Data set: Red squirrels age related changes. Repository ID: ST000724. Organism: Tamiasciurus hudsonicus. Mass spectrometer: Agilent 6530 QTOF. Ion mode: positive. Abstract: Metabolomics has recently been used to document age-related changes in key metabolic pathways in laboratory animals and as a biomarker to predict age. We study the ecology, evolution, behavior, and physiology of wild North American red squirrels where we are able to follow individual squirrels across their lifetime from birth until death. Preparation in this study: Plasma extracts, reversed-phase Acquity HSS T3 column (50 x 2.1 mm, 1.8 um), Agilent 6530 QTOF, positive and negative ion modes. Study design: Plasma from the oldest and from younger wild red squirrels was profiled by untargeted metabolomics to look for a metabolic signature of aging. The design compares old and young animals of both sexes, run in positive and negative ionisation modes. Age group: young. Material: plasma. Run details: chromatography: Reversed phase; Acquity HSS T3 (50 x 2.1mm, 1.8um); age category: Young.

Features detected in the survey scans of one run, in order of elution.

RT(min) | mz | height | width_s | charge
26.39 | 597.624 | 5.4e3 | 8 | -
26.39 | 925.028 | 4.4e3 | 8 | 1
26.39 | 897.000 | 3.8e3 | 6 | -
26.39 | 784.782 | 3.4e3 | 8 | -
26.39 | 74.088 | 3.3e3 | 8 | -
26.39 | 147.960 | 2.9e3 | 8 | -
26.39 | 139.988 | 2.8e3 | 8 | -
26.40 | 929.996 | 1.1e4 | 11 | -
26.40 | 875.939 | 9.6e3 | 8 | -
26.40 | 927.988 | 7.4e3 | 8 | 1
26.40 | 876.984 | 6.7e3 | 8 | 1
26.40 | 906.997 | 6.6e3 | 8 | -
26.40 | 904.005 | 5.0e3 | 8 | -
26.40 | 756.777 | 4.8e3 | 8 | 1
26.40 | 913.910 | 4.2e3 | 8 | 1
26.40 | 290.970 | 2.7e3 | 8 | -
26.40 | 475.408 | 2.7e3 | 8 | -
26.40 | 159.007 | 2.5e3 | 8 | -
26.41 | 905.046 | 3.2e3 | 8 | -
26.41 | 690.769 | 2.6e3 | 8 | -
26.42 | 902.985 | 1.4e4 | 9 | -
26.42 | 173.973 | 8.4e3 | 8 | -
26.42 | 138.976 | 4.1e3 | 8 | -
26.44 | 909.778 | 6.4e3 | 12 | -
26.44 | 756.586 | 3.6e3 | 8 | -
26.44 | 885.561 | 3.2e3 | 9 | -
26.44 | 836.629 | 3.0e3 | 5 | -
26.47 | 840.650 | 6.9e3 | 11 | 1
26.47 | 862.629 | 5.6e3 | 12 | 1
26.47 | 867.617 | 3.3e3 | 6 | -
26.47 | 605.316 | 5.8e3 | 8 | 1
26.47 | 406.796 | 4.9e3 | 6 | 2
26.47 | 868.607 | 2.8e3 | 9 | 1
26.48 | 882.592 | 7.5e3 | 8 | 1
26.48 | 846.637 | 5.2e3 | 7 | 1
26.49 | 413.312 | 1.4e4 | 8 | 2
26.49 | 799.645 | 3.1e3 | 7 | -
26.49 | 806.610 | 3.0e3 | 3 | 1
26.50 | 824.650 | 7.6e3 | 8 | 1
26.50 | 385.774 | 5.4e3 | 6 | 2
